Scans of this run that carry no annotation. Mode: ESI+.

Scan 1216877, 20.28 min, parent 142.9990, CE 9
strong (>30%): 100.953 101.953 105.067 115.084 117.102
medium (5-30%): 112.976

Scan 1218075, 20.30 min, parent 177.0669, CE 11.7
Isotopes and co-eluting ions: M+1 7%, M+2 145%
strong (>30%): 101.016 119.026 121.022
medium (5-30%): 102.012 107.042 118.988 137.067
weak (<5%): 117.987 119.984 160.053

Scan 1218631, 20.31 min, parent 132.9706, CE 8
strong (>30%): 105.041 105.067 115.956 116.049 119.032 132.972
medium (5-30%): 116.012

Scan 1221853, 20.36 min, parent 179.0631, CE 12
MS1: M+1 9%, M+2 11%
strong (>30%): 121.021
medium (5-30%): 103.011 104.007
weak (<5%): 122.018 123.017 162.047

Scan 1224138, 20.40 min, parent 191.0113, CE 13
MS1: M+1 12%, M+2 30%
strong (>30%): 132.969
medium (5-30%): 100.021 100.953 101.016 103.014 103.952 105.024 109.986 110.055 113.977 115.957 116.012 121.005 123.001 131.929 132.902 132.927 133.021 133.040 141.978 144.021 146.058 149.944 155.064 157.026 157.996 175.069
weak (<5%): 116.046 129.992 144.979 172.983

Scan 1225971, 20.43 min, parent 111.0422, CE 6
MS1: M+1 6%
strong (>30%): 111.042
medium (5-30%): 111.078
weak (<5%): 110.059

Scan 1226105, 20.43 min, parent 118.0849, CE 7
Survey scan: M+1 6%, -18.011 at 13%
strong (>30%): 118.085
weak (<5%): 118.063 118.437

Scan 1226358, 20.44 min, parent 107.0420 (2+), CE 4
strong (>30%): 109.038 109.072

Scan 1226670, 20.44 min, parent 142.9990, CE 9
strong (>30%): 104.006 114.007 143.001
medium (5-30%): 115.086 127.020

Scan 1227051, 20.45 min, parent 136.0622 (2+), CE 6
strong (>30%): 101.016 102.034 108.042 110.033 119.025 119.084
medium (5-30%): 107.047 109.074

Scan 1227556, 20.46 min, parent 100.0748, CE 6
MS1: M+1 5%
strong (>30%): 100.081
medium (5-30%): 100.021 100.044

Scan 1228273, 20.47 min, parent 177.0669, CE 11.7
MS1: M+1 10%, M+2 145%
strong (>30%): 101.017 119.026 121.022
medium (5-30%): 102.011 106.034 107.043 117.991 118.986 160.051
weak (<5%): 101.037 119.979 131.035

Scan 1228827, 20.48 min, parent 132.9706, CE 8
strong (>30%): 105.069 109.049 113.962
medium (5-30%): 106.026 115.013 116.989

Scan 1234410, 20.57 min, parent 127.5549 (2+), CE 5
strong (>30%): 110.970 111.041 129.141 130.155
medium (5-30%): 100.073 109.027 129.092

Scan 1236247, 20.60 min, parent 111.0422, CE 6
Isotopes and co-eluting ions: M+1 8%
strong (>30%): 111.042
medium (5-30%): 111.078
weak (<5%): 111.312

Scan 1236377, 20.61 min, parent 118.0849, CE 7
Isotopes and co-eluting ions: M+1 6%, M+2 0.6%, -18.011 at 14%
strong (>30%): 118.084
weak (<5%): 101.956

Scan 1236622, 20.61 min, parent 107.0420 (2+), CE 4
strong (>30%): 109.053 109.073

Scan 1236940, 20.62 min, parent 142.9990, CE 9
strong (>30%): 102.009 103.953
medium (5-30%): 114.089

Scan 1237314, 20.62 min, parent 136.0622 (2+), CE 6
strong (>30%): 119.029 136.060
medium (5-30%): 106.049 107.043 109.063 110.058 116.962 117.990 118.051 119.059

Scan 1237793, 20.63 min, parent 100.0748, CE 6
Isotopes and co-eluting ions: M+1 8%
strong (>30%): 100.082
medium (5-30%): 100.045 100.112

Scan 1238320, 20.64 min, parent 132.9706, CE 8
strong (>30%): 109.027 114.052 115.002
medium (5-30%): 114.980 132.971

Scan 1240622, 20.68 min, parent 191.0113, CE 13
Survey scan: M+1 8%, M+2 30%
strong (>30%): 132.969
medium (5-30%): 107.929 110.974 113.977 114.016 114.945 115.948 116.011 120.079 130.998 131.925 132.061 132.886 133.041 133.060 133.985 134.969 135.040 146.078 148.942 149.069 149.934 150.937 151.036 160.050 174.023 175.037 176.054
weak (<5%): 100.038 173.071

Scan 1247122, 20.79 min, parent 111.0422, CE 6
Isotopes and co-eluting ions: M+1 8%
strong (>30%): 111.042
weak (<5%): 111.075

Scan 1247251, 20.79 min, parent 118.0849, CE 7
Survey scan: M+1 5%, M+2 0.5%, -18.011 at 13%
strong (>30%): 118.084
weak (<5%): 101.016

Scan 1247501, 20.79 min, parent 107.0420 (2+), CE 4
strong (>30%): 109.075

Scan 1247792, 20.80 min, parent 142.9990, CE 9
strong (>30%): 100.033 112.982 116.106 117.043 126.056 128.056 141.067
medium (5-30%): 107.034 116.053

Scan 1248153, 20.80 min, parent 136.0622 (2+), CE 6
strong (>30%): 136.058
medium (5-30%): 109.027 117.046 117.310 119.027 138.098

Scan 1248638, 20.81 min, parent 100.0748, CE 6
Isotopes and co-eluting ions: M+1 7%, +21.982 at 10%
strong (>30%): 100.080
medium (5-30%): 100.544

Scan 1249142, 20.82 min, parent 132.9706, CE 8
strong (>30%): 115.009 117.044 132.968
medium (5-30%): 107.047

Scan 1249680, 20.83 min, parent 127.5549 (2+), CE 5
strong (>30%): 101.077 107.042 111.044 129.101 129.992 130.155
medium (5-30%): 109.099 129.088 130.084

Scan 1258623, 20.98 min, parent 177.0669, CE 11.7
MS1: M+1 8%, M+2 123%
strong (>30%): 101.016 119.026 121.022
medium (5-30%): 102.012 107.041 118.989 120.030 160.051
weak (<5%): 103.011 119.984

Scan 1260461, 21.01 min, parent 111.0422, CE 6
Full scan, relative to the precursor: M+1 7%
strong (>30%): 111.043
medium (5-30%): 111.079
weak (<5%): 110.059 110.972 111.022

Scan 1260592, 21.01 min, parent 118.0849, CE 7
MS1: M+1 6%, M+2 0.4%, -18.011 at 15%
strong (>30%): 118.084

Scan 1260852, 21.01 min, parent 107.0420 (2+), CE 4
strong (>30%): 109.078 110.055 115.005

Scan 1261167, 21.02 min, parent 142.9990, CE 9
strong (>30%): 115.084
medium (5-30%): 102.009 102.400

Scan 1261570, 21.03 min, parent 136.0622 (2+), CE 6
strong (>30%): 119.030 136.060
medium (5-30%): 107.084 116.989 118.016 120.042 138.026 138.055
weak (<5%): 118.991

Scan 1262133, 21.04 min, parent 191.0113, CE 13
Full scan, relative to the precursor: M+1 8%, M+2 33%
strong (>30%): 103.032 132.971 148.942
medium (5-30%): 100.955 101.016 102.013 102.973 105.028 107.011 108.066 114.994 115.028 117.051 119.048 132.919 133.042 133.097 133.965 134.967 135.035 144.065 149.065 151.039 156.133 172.004 172.055
weak (<5%): 116.993 134.090 149.014

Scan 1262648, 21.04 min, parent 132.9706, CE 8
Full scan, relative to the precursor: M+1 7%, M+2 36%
strong (>30%): 105.068 118.052 132.973

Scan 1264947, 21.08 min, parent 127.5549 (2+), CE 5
strong (>30%): 107.041 109.063 129.098 130.044 130.058 130.155

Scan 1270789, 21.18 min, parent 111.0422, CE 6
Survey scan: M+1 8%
strong (>30%): 111.042
weak (<5%): 111.079

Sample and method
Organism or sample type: Homo sapiens
Mass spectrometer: Agilent 6550 QTOF
Clinical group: unexplained infertility
Method: RPLC positive mode
Material: follicular fluid
This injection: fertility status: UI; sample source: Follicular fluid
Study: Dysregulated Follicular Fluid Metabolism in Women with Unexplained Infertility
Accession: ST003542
